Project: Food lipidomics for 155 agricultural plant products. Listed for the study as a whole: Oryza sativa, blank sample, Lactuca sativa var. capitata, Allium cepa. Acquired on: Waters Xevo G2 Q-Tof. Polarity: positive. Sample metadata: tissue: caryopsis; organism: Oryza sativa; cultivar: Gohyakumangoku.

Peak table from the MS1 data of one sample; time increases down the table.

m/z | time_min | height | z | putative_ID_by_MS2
852.712 | 8.41 | 6.4e3 | - |
808.745 | 8.44 | 2.3e3 | 1 |
886.783 | 8.47 | 6.6e3 | - |
988.850 | 8.47 | 5.7e3 | - |
943.815 | 8.47 | 4.8e3 | - |
872.770 | 8.50 | 3.4e6 | 1 |
913.798 | 8.50 | 7.8e4 | 1 |
1003.872 | 8.50 | 2.4e3 | - |
898.786 | 8.57 | 4.0e6 | 1 | TG 54:5, C57H100O6 [M+NH4]+
939.812 | 8.57 | 7.7e4 | 1 | C59H107N2O6+
990.658 | 8.57 | 3.6e3 | - |
1015.869 | 8.57 | 3.5e3 | 1 |
834.753 | 8.60 | 6.2e3 | 1 |
912.803 | 8.60 | 5.9e3 | - |
969.823 | 8.60 | 3.5e3 | 1 |
1029.886 | 8.60 | 3.3e3 | 1 |
954.832 | 8.60 | 2.3e3 | - |
860.767 | 8.64 | 2.2e4 | 1 | C54H102NO6+
796.736 | 8.64 | 7.5e3 | 1 |
904.740 | 8.64 | 6.3e3 | - |
919.714 | 8.64 | 5.2e3 | 1 |
822.752 | 8.67 | 1.4e5 | 1 | TG 48:1, C51H96O6 [M+NH4]+
863.780 | 8.67 | 8.8e3 | 1 |
886.785 | 8.70 | 3.0e4 | 1 | C56H104NO6+
924.798 | 8.70 | 1.7e4 | 1 | C59H106NO6+
853.723 | 8.74 | 1.3e4 | 1 |
862.779 | 8.74 | 6.0e3 | - |
869.697 | 8.74 | 4.7e3 | - |
978.864 | 8.74 | 2.0e3 | - |
848.768 | 8.77 | 1.9e6 | 1 | TG 50:2, C53H98O6 [M+NH4]+
889.795 | 8.77 | 5.7e4 | 1 | C55H105N2O6+
918.818 | 8.77 | 5.0e3 | 1 |
979.874 | 8.77 | 2.9e3 | - |
939.641 | 8.77 | 2.0e3 | - |
849.627 | 8.81 | 5.3e3 | - |
575.508 | 8.81 | 2.4e3 | - |
874.786 | 8.85 | 3.9e6 | 1 |
915.813 | 8.85 | 7.6e4 | 1 | C57H107N2O6+
990.878 | 8.85 | 4.7e3 | 1 |
944.828 | 8.88 | 5.0e3 | - |
836.767 | 8.88 | 2.9e3 | - |
1004.889 | 8.88 | 2.8e3 | 1 |
601.519 | 8.88 | 2.2e3 | 1 |
900.802 | 8.92 | 4.0e6 | 1 |
902.172 | 8.92 | 6.3e4 | - |
901.948 | 8.92 | 3.1e4 | - |
902.681 | 8.92 | 3.0e4 | - |
901.132 | 8.92 | 2.4e4 | - |
989.668 | 8.92 | 4.5e3 | - |
1030.906 | 8.92 | 4.1e3 | 1 |
941.829 | 8.95 | 7.8e4 | 1 |
914.819 | 8.95 | 5.7e3 | - |
1016.889 | 8.95 | 5.1e3 | 1 |
971.849 | 8.95 | 4.2e3 | 1 |
990.686 | 8.95 | 2.3e3 | - |
957.854 | 8.95 | 2.0e3 | - |
970.845 | 8.98 | 4.2e3 | - |
956.828 | 8.98 | 2.7e3 | - |
921.733 | 8.98 | 2.6e3 | - |
926.818 | 9.01 | 1.7e5 | 1 | TG 56:5, C59H104O6 [M+NH4]+
862.787 | 9.01 | 2.2e4 | 1 | TG 51:2, C54H100O6 [M+NH4]+
906.765 | 9.01 | 6.6e3 | 1 |
947.850 | 9.01 | 2.0e3 | - |
824.771 | 9.09 | 5.2e4 | 1 |
888.801 | 9.09 | 4.2e4 | 1 | TG 53:3, C56H102O6 [M+NH4]+
865.801 | 9.09 | 4.4e3 | 1 |
891.814 | 9.12 | 4.2e4 | 1 |
850.786 | 9.15 | 1.2e6 | 1 |
876.801 | 9.19 | 2.9e6 | 1 | TG 52:2, C55H102O6 [M+NH4]+
917.827 | 9.19 | 6.2e4 | 1 | C57H109N2O6+
877.126 | 9.19 | 1.8e4 | - |
879.135 | 9.19 | 1.1e4 | - |
877.033 | 9.19 | 5.8e3 | - |
881.762 | 9.19 | 4.4e3 | 1 |
577.520 | 9.19 | 3.9e3 | 1 |
876.950 | 9.22 | 1.2e4 | - |
876.580 | 9.22 | 9.6e3 | - |
1007.905 | 9.22 | 3.0e3 | - |
902.456 | 9.25 | 3.7e3 | - |
603.534 | 9.25 | 3.5e3 | 1 |
903.389 | 9.25 | 2.5e3 | - |
902.814 | 9.29 | 3.1e6 | 1 | TG 54:3, C57H104O6 [M+NH4]+
943.839 | 9.29 | 6.3e4 | 1 | C59H111N2O6+
903.144 | 9.29 | 1.7e4 | - |
1018.895 | 9.29 | 5.2e3 | 1 |
973.863 | 9.29 | 3.9e3 | - |
1032.908 | 9.29 | 3.9e3 | - |
904.420 | 9.29 | 3.8e3 | 1 |
905.665 | 9.29 | 3.6e3 | - |
991.689 | 9.29 | 3.2e3 | - |
907.769 | 9.36 | 8.0e3 | 1 |
923.739 | 9.36 | 3.8e3 | 1 |
972.849 | 9.36 | 3.4e3 | - |
928.826 | 9.39 | 2.7e5 | 1 | TG 56:4, C59H106O6 [M+NH4]+
864.794 | 9.39 | 1.4e4 | 1 |
251.186 | 9.39 | 2.0e3 | - |
1044.912 | 9.42 | 1.9e3 | 1 |
933.785 | 9.45 | 1.1e4 | 1 |
942.845 | 9.45 | 2.6e3 | - |
890.809 | 9.48 | 2.6e4 | 1 | C56H104O6 [M+NH4]+
954.841 | 9.48 | 1.2e4 | 1 |
969.852 | 9.48 | 1.2e4 | 1 |
949.754 | 9.48 | 4.4e3 | 1 |
680.632 | 9.52 | 1.9e4 | 1 |
419.310 | 9.52 | 2.8e3 | - |
383.366 | 9.54 | 4.0e3 | - |
916.829 | 9.56 | 1.3e4 | 1 | C58H110NO6+
706.648 | 9.56 | 1.1e4 | 1 |
692.632 | 9.56 | 9.2e3 | 1 |
852.799 | 9.59 | 1.9e4 | 1 |
883.769 | 9.61 | 9.5e3 | 1 |
878.813 | 9.64 | 4.1e5 | 1 | TG 52:1, C55H104O6 [M+NH4]+
919.840 | 9.64 | 1.8e4 | 1 | C57H111N2O6+
893.837 | 9.64 | 2.1e3 | 1 |
994.896 | 9.64 | 2.0e3 | - |
720.673 | 9.67 | 2.9e3 | - |
423.397 | 9.67 | 1.9e3 | - |
904.829 | 9.70 | 7.7e5 | 1 | TG 54:2, C57H106O6 [M+NH4]+
694.647 | 9.70 | 3.8e4 | 1 | C47H84NO2+
945.858 | 9.70 | 2.6e4 | 1 | C59H113N2O6+
397.382 | 9.70 | 7.1e3 | 1 |
918.841 | 9.70 | 3.9e3 | - |
909.787 | 9.74 | 8.5e3 | 1 |
905.710 | 9.74 | 4.8e3 | - |
1020.910 | 9.74 | 3.3e3 | 1 |
974.869 | 9.74 | 3.2e3 | 1 |
925.759 | 9.74 | 3.1e3 | - |
943.850 | 9.74 | 2.9e3 | - |
942.846 | 9.74 | 2.6e3 | - |
960.854 | 9.74 | 2.0e3 | - |
930.719 | 9.81 | 2.9e3 | - |
930.845 | 9.83 | 3.3e5 | 1 | TG 56:3, C59H108O6 [M+NH4]+
971.871 | 9.83 | 1.4e4 | 1 |
959.875 | 9.83 | 2.8e3 | - |
1046.926 | 9.83 | 2.4e3 | 1 |
935.802 | 9.86 | 1.2e4 | 1 |
951.774 | 9.86 | 4.3e3 | 1 |
944.861 | 9.86 | 2.9e3 | - |
1001.899 | 9.86 | 2.3e3 | 1 |
1000.888 | 9.86 | 2.1e3 | - |
892.821 | 9.89 | 5.6e3 | 1 |
971.886 | 9.95 | 1.9e3 | - |
961.813 | 9.97 | 5.1e3 | 1 |
419.315 | 9.97 | 3.9e3 | 1 |
982.873 | 9.98 | 4.8e3 | 1 |
997.883 | 9.98 | 4.3e3 | 1 |
956.860 | 9.99 | 7.5e4 | 1 | TG 58:4, C61H110O6 [M+NH4]+
977.790 | 9.99 | 2.4e3 | 1 |
682.647 | 10.00 | 4.0e3 | 1 |
918.843 | 10.01 | 7.7e3 | 1 |
383.363 | 10.01 | 2.7e3 | - |
708.664 | 10.07 | 2.3e3 | 1 |
944.861 | 10.09 | 7.1e3 | 1 |
880.828 | 10.10 | 9.7e3 | 1 |
920.855 | 10.10 | 2.4e3 | 1 |
927.774 | 10.12 | 3.5e3 | 1 |
911.802 | 10.14 | 1.0e4 | 1 |
920.864 | 10.14 | 2.7e3 | - |
906.844 | 10.15 | 1.9e5 | 1 | TG 54:1, C57H108O6 [M+NH4]+
947.869 | 10.15 | 1.1e4 | 1 |
982.876 | 10.15 | 5.7e3 | 1 |
1022.921 | 10.15 | 2.0e3 | 1 |
932.860 | 10.21 | 2.9e5 | 1 | TG 56:2, C59H110O6 [M+NH4]+
973.885 | 10.21 | 1.3e4 | 1 | C61H117N2O6+
696.663 | 10.21 | 7.5e3 | 1 |
397.381 | 10.21 | 4.6e3 | 1 |
953.788 | 10.21 | 3.5e3 | 1 |
961.899 | 10.21 | 3.0e3 | - |
946.875 | 10.21 | 2.3e3 | - |
937.816 | 10.23 | 9.9e3 | 1 |
970.876 | 10.23 | 7.6e3 | 1 |
1048.948 | 10.23 | 1.9e3 | 1 |
1003.901 | 10.23 | 1.9e3 | 1 |
958.876 | 10.35 | 9.8e4 | 1 | TG 58:3, C61H112O6 [M+NH4]+
963.834 | 10.35 | 6.1e3 | 1 |
999.901 | 10.35 | 5.2e3 | 1 |
985.896 | 10.35 | 3.5e3 | 1 |
251.186 | 10.36 | 1.9e3 | - |
979.799 | 10.38 | 3.1e3 | 1 |
392.287 | 10.39 | 2.4e3 | - |
920.860 | 10.41 | 4.0e3 | 1 |
228.199 | 10.47 | 2.0e3 | - |
989.852 | 10.48 | 7.4e3 | 1 |
984.892 | 10.49 | 8.8e4 | 1 | TG 60:4, C63H114O6 [M+NH4]+
1005.826 | 10.49 | 2.9e3 | 1 |
998.907 | 10.49 | 1.9e3 | 1 |
1025.919 | 10.51 | 6.6e3 | 1 |
228.195 | 10.54 | 2.1e3 | - |
946.876 | 10.54 | 1.0e4 | 1 |
972.892 | 10.59 | 1.1e4 | 1 | C62H118NO6+
908.862 | 10.60 | 3.6e3 | 1 |
939.833 | 10.63 | 4.2e3 | 1 |
934.877 | 10.66 | 5.7e4 | 1 | C59H116NO6+
975.903 | 10.66 | 4.8e3 | 1 |
998.905 | 10.74 | 5.5e3 | 1 |
981.822 | 10.75 | 3.3e3 | - |
1001.916 | 10.76 | 6.9e3 | 1 |
960.889 | 10.78 | 9.7e4 | 1 | TG 58:2, C61H114O6 [M+NH4]+
965.843 | 10.78 | 8.1e3 | 1 |
986.905 | 10.85 | 1.2e5 | 1 | C63H120NO6+
1027.931 | 10.85 | 6.6e3 | 1 |
1000.918 | 10.85 | 2.2e3 | - |
991.861 | 10.87 | 7.6e3 | 1 |
1007.835 | 10.87 | 3.8e3 | 1 |
948.888 | 10.91 | 6.3e3 | 1 |
949.890 | 10.91 | 4.4e3 | 1 |
170.130 | 10.96 | 3.2e3 | - |
975.903 | 10.98 | 5.7e3 | 1 |
975.910 | 10.99 | 5.1e3 | 1 |
1017.873 | 11.00 | 2.3e3 | - |
1012.923 | 11.01 | 2.4e4 | 1 | TG 62:4, C65H118O6 [M+NH4]+
1053.946 | 11.01 | 2.3e3 | 1 |
251.185 | 11.01 | 2.1e3 | - |
974.907 | 11.01 | 8.2e3 | - |
1015.958 | 11.03 | 1.9e3 | - |
228.196 | 11.09 | 2.2e3 | - |
427.375 | 11.09 | 2.0e3 | - |
1001.924 | 11.10 | 5.9e3 | 1 |
279.160 | 11.10 | 2.1e3 | - |
1000.922 | 11.11 | 9.2e3 | - |
147.932 | 11.13 | 2.3e3 | - |
936.892 | 11.14 | 2.5e3 | 1 |
967.862 | 11.16 | 4.5e3 | 1 |
962.908 | 11.19 | 5.4e4 | 1 | TG 58:1, C61H116O6 [M+NH4]+
1003.936 | 11.21 | 3.9e3 | 1 |
1009.852 | 11.25 | 3.1e3 | 1 |
988.923 | 11.26 | 9.3e4 | 1 | TG 60:2, C63H118O6 [M+NH4]+
993.879 | 11.26 | 7.0e3 | 1 |
1029.950 | 11.26 | 6.0e3 | 1 |
170.127 | 11.37 | 2.5e3 | - |
149.933 | 11.38 | 2.1e3 | - |
1055.965 | 11.40 | 2.2e3 | - |
1019.903 | 11.40 | 2.2e3 | - |
1014.938 | 11.41 | 2.8e4 | 1 | C65H124NO6+
1056.969 | 11.41 | 2.4e3 | 1 |
228.195 | 11.41 | 2.0e3 | - |
1019.893 | 11.44 | 2.7e3 | 1 |
976.915 | 11.51 | 3.5e3 | - |
976.924 | 11.52 | 4.3e3 | 1 |
977.934 | 11.54 | 2.1e3 | - |
279.159 | 11.56 | 2.3e3 | 1 |
251.189 | 11.56 | 2.3e3 | - |
1002.937 | 11.57 | 6.6e3 | 1 |
1040.951 | 11.60 | 4.9e3 | 1 |
392.287 | 11.62 | 2.7e3 | - |
147.933 | 11.62 | 2.3e3 | - |
392.285 | 11.67 | 3.0e3 | 1 |
419.315 | 11.68 | 5.3e3 | - |
427.377 | 11.71 | 2.0e3 | - |
392.288 | 11.72 | 2.7e3 | 1 |
149.025 | 11.73 | 2.3e3 | - |
228.198 | 11.74 | 2.6e3 | 1 |
251.187 | 11.74 | 2.0e3 | 1 |
279.161 | 11.75 | 2.5e3 | - |
427.381 | 11.75 | 1.9e3 | - |
990.937 | 11.83 | 1.3e4 | 1 | C63H120O6 [M+NH4]+
121.124 | 11.88 | 2.8e3 | - |
1021.911 | 11.89 | 2.2e3 | - |
1016.952 | 11.90 | 2.2e4 | 1 | TG 62:2, C65H122O6 [M+NH4]+
1057.989 | 11.94 | 2.6e3 | 1 |
251.186 | 12.04 | 2.2e3 | - |
420.313 | 12.07 | 2.0e3 | - |
1044.973 | 12.09 | 2.2e3 | - |
1042.968 | 12.10 | 7.9e3 | - |
170.130 | 12.11 | 3.0e3 | - |
1043.972 | 12.12 | 5.6e3 | - |
420.319 | 12.16 | 2.3e3 | - |
427.376 | 12.16 | 2.1e3 | - |
228.197 | 12.18 | 2.7e3 | 1 |
279.160 | 12.19 | 2.2e3 | - |
427.381 | 12.20 | 1.9e3 | 1 |
149.021 | 12.25 | 2.1e3 | - |
251.185 | 12.26 | 2.3e3 | - |
149.025 | 12.28 | 2.4e3 | - |
1068.983 | 12.29 | 2.9e3 | - |
392.287 | 12.30 | 3.1e3 | - |
1069.988 | 12.31 | 2.1e3 | - |
391.284 | 12.33 | 1.0e4 | - |
149.024 | 12.50 | 2.1e3 | - |
147.932 | 12.54 | 2.5e3 | - |
392.286 | 12.55 | 2.4e3 | - |
427.379 | 12.57 | 2.0e3 | - |
279.162 | 12.57 | 2.0e3 | - |
1018.973 | 12.59 | 3.1e3 | 1 |
279.159 | 12.63 | 2.1e3 | - |
251.187 | 12.69 | 1.9e3 | - |
149.932 | 12.70 | 2.4e3 | - |
228.197 | 12.71 | 1.9e3 | - |
251.183 | 12.75 | 2.1e3 | - |
227.129 | 12.98 | 2.1e3 | - |
183.103 | 12.99 | 2.1e3 | 1 |
227.128 | 13.02 | 2.1e3 | - |
147.932 | 13.08 | 2.2e3 | - |
144.983 | 13.26 | 1.4e4 | 1 |
103.956 | 13.38 | 2.2e3 | - |
227.129 | 13.50 | 3.1e3 | - |
211.134 | 13.50 | 2.4e3 | - |
183.102 | 13.54 | 1.9e3 | - |
183.103 | 13.68 | 2.5e3 | - |
169.087 | 13.90 | 3.2e3 | - |
183.103 | 14.07 | 2.1e3 | - |
146.984 | 14.09 | 1.9e3 | - |
183.103 | 14.27 | 2.3e3 | - |
